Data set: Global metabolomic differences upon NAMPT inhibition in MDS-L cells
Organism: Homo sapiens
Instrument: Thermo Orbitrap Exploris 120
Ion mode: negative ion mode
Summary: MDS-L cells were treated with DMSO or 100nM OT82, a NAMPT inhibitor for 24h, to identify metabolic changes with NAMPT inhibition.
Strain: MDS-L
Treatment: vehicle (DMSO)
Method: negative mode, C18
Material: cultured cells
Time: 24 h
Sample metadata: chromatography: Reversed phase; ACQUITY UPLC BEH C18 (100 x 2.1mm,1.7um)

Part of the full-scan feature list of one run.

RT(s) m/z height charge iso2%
47 637.967 2.4e5 - -
47 755.998 2.2e5 - -
47 487.001 2.2e5 - -
47 753.963 2.0e5 - -
47 615.953 1.9e5 - -
47 645.954 1.8e5 - -
47 946.948 1.7e5 - -
47 889.993 1.6e5 - -
47 234.981 1.3e5 - -
47 510.025 3.4e5 - -
47 630.960 3.1e5 - -
47 603.973 3.0e5 - -
47 710.968 2.8e5 - -
47 961.048 2.8e5 - -
47 456.972 2.6e5 - -
47 673.952 2.3e5 1 -
47 628.966 2.2e5 - -
47 970.993 2.2e5 - -
47 539.022 2.2e5 - -
47 590.989 2.1e5 - -
47 779.959 2.1e5 - -
47 731.952 2.0e5 - -
47 813.955 2.0e5 - -
47 760.973 2.0e5 - -
47 895.018 2.0e5 - -
47 769.008 1.9e5 - -
47 731.033 1.9e5 - -
47 656.955 1.7e5 - -
47 947.032 1.7e5 - -
47 553.012 1.5e5 - -
47 880.048 1.5e5 - -
47 555.963 1.4e5 - -
47 277.995 1.3e5 - -
47 797.961 1.3e5 - -
47 789.950 1.1e5 - -
48 546.962 3.6e5 - -
48 582.980 3.0e5 - -
48 480.990 2.5e5 - -
48 316.984 2.5e5 - -
48 654.962 2.4e5 - -
48 719.970 2.1e5 - -
48 638.947 1.3e5 - -
48 820.962 1.2e5 - -
48 686.477 1.0e5 - -
48 712.963 2.8e5 - -
48 822.006 2.7e5 - -
48 884.018 2.5e5 - -
48 822.961 2.5e5 - -
48 628.983 2.2e5 - -
48 75.009 2.2e5 - -
48 809.022 2.0e5 - -
48 606.998 2.0e5 - -
48 510.980 1.9e5 - -
48 130.944 1.7e5 - -
48 278.986 1.7e5 - -
48 900.972 1.5e5 - -
48 770.948 1.4e5 - -
48 876.969 1.3e5 - -
48 568.965 1.1e5 - -
48 740.979 9.9e4 - -
48 306.981 3.6e5 - -
48 650.013 3.3e5 - -
48 567.986 3.1e5 - -
48 600.971 3.0e5 - -
48 428.977 2.9e5 - -
48 764.977 2.6e5 - -
48 860.995 2.6e5 - -
48 682.974 2.6e5 - -
48 691.492 2.1e5 - -
48 966.959 1.5e5 - -
48 644.939 1.3e5 - -
48 950.928 1.3e5 - -
48 669.984 1.2e5 - -
48 602.977 1.2e5 - -
48 896.977 1.1e5 - -
48 577.010 3.0e5 - -
48 398.987 2.9e5 - -
48 657.499 2.0e5 - -
48 673.028 1.9e5 - -
48 862.984 1.8e5 - -
48 873.985 1.6e5 - -
48 471.991 1.6e5 - -
48 672.991 1.5e5 - -
48 929.991 1.4e5 - -
48 322.995 1.4e5 - -
48 121.030 1.3e5 - -
48 822.983 1.1e5 - -
49 825.976 3.1e5 - -
49 620.966 3.1e5 2 -
49 683.982 2.8e5 - -
49 791.982 2.6e5 2 -
49 784.974 2.5e5 - -
49 458.100 2.5e5 - -
49 736.965 2.1e5 - -
49 695.964 2.0e5 - -
49 374.969 1.9e5 - -
49 643.983 1.9e5 - -
49 870.941 1.6e5 - -
49 640.964 1.6e5 - -
49 649.948 1.5e5 - -
49 804.942 1.3e5 - -
49 604.475 1.0e5 - -
49 127.997 9.2e4 - -
49 703.028 8.9e4 - -
49 780.001 3.9e5 - -
49 586.974 3.3e5 - -
49 635.994 2.7e5 - -
49 866.977 2.6e5 - -
49 761.013 2.4e5 - -
49 198.075 2.3e5 - -
49 688.973 2.2e5 - -
49 376.097 2.2e5 - -
49 777.967 2.1e5 - -
49 948.981 1.9e5 - -
49 814.497 1.8e5 - -
49 294.094 1.8e5 - -
49 720.011 1.8e5 - -
49 703.473 1.8e5 - -
49 606.008 1.8e5 - -
49 650.491 1.8e5 - -
49 382.956 1.7e5 - -
49 540.102 1.7e5 - -
49 937.001 1.6e5 - -
49 129.056 1.4e5 - -
49 956.973 1.4e5 - -
49 436.964 1.3e5 - -
49 740.480 1.2e5 - -
49 720.950 1.2e5 - -
49 730.930 1.1e5 - -
49 538.964 1.1e5 - -
49 944.987 9.5e4 - -
49 830.949 3.4e5 - -
49 912.951 3.1e5 - -
49 832.984 3.1e5 - -
49 579.966 2.8e5 - -
49 601.980 2.6e5 - -
49 751.959 2.6e5 - -
49 850.024 2.5e5 - -
49 404.998 2.4e5 - -
49 895.998 2.4e5 - -
49 686.018 2.1e5 - -
49 676.964 1.9e5 - -
49 710.481 1.9e5 - -
49 561.981 1.8e5 - -
49 142.996 1.8e5 - -
49 840.970 1.8e5 - -
49 831.035 1.5e5 - -
49 689.952 1.5e5 - -
49 710.957 1.4e5 - -
49 575.495 1.4e5 - -
49 955.989 1.4e5 - -
49 944.007 1.4e5 - -
49 770.977 1.3e5 - -
49 773.973 1.2e5 - -
49 658.976 1.2e5 - -
49 802.993 1.1e5 - -
50 568.010 3.5e5 - -
50 918.980 3.0e5 - -
50 891.026 3.0e5 - -
50 833.963 2.7e5 - -
50 717.044 2.5e5 - -
50 727.020 2.3e5 - -
50 795.007 2.2e5 - -
50 698.500 2.1e5 - -
50 843.016 1.9e5 2 -
50 613.960 1.8e5 - -
50 238.994 1.7e5 - -
50 915.966 1.7e5 - -
50 869.992 1.6e5 - -
50 776.007 1.5e5 - -
50 662.471 1.5e5 - -
50 845.944 1.4e5 - -
50 744.475 1.3e5 - -
50 754.005 1.2e5 - -
50 789.946 1.2e5 - -
50 676.993 1.2e5 - -
50 821.505 1.1e5 - -
50 533.992 1.1e5 - -
50 813.996 3.8e5 - -
50 813.015 3.1e5 - -
50 758.967 2.9e5 - -
50 862.003 2.9e5 - -
50 669.957 2.6e5 - -
50 739.980 2.5e5 - -
50 740.958 2.5e5 1 -
50 635.963 2.2e5 - -
50 765.985 2.2e5 2 -
50 732.493 2.2e5 - -
50 768.021 2.0e5 - -
50 802.014 1.9e5 - -
50 598.955 1.9e5 - -
50 859.970 1.4e5 - -
50 860.938 1.3e5 - -
50 717.998 1.3e5 - -
50 113.993 1.2e5 - -
50 836.009 1.2e5 - -
50 623.982 2.8e5 - -
50 802.953 2.6e5 - -
50 545.973 2.3e5 - -
50 717.965 2.3e5 - -
